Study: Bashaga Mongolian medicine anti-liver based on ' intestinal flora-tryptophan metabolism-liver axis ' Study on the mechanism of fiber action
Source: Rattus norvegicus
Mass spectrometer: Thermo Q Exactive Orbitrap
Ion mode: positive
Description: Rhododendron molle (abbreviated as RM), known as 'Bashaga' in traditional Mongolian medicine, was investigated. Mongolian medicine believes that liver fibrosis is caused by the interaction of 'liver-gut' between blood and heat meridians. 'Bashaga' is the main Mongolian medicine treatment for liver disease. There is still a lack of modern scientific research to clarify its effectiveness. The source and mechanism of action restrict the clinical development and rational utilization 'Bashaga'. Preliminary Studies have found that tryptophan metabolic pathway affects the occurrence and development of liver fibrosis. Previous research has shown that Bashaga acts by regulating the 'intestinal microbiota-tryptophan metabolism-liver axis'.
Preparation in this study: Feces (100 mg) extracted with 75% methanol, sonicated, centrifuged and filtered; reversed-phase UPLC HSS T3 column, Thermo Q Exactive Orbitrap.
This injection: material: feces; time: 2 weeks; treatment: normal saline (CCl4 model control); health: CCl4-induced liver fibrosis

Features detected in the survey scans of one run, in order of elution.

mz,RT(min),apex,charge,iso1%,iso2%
330.3003,10.45,2.0e5,-,-,-
196.0171,10.49,1.9e6,-,-,-
479.3133,10.49,1.5e6,1,48,-
152.9951,10.49,1.4e6,-,-,-
130.5335,10.49,1.2e6,-,-,-
141.9588,10.49,1.0e6,-,-,-
179.9857,10.49,9.9e5,-,-,-
545.3832,10.49,9.8e5,-,-,-
153.0112,10.49,9.2e5,-,-,-
376.1936,10.49,9.1e5,-,-,-
665.4963,10.49,8.5e5,-,-,-
523.8616,10.49,8.4e5,-,-,-
633.4712,10.49,7.7e5,-,-,-
663.4234,10.49,7.0e5,-,-,-
896.6302,10.49,6.5e5,-,-,-
413.3417,10.49,6.3e5,-,-,-
659.4498,10.49,6.2e5,1,63,-
852.6039,10.49,6.2e5,1,60,-
111.9848,10.49,6.0e5,-,-,-
634.4729,10.49,5.3e5,-,-,-
573.4128,10.49,4.5e5,-,-,-
167.9822,10.49,4.2e5,-,-,-
611.4289,10.49,4.0e5,-,-,-
468.3535,10.49,3.8e5,-,-,-
228.0077,10.49,3.8e5,-,-,-
646.4741,10.49,3.6e5,-,-,-
543.3664,10.49,3.4e5,-,-,-
571.3984,10.49,3.4e5,-,-,-
200.2533,10.49,3.2e5,-,-,-
471.3459,10.49,3.1e5,-,-,-
137.9877,10.49,2.9e5,-,-,-
274.2377,10.49,1.9e5,-,-,-
383.3135,10.53,1.4e6,-,-,-
378.1942,10.53,1.3e6,-,-,-
293.2476,10.53,1.2e6,-,-,-
439.3202,10.53,9.6e5,-,-,-
502.3505,10.53,8.3e5,-,-,-
479.3491,10.53,7.5e5,-,-,-
485.3243,10.53,5.2e5,-,-,-
180.9900,10.53,5.0e5,-,-,-
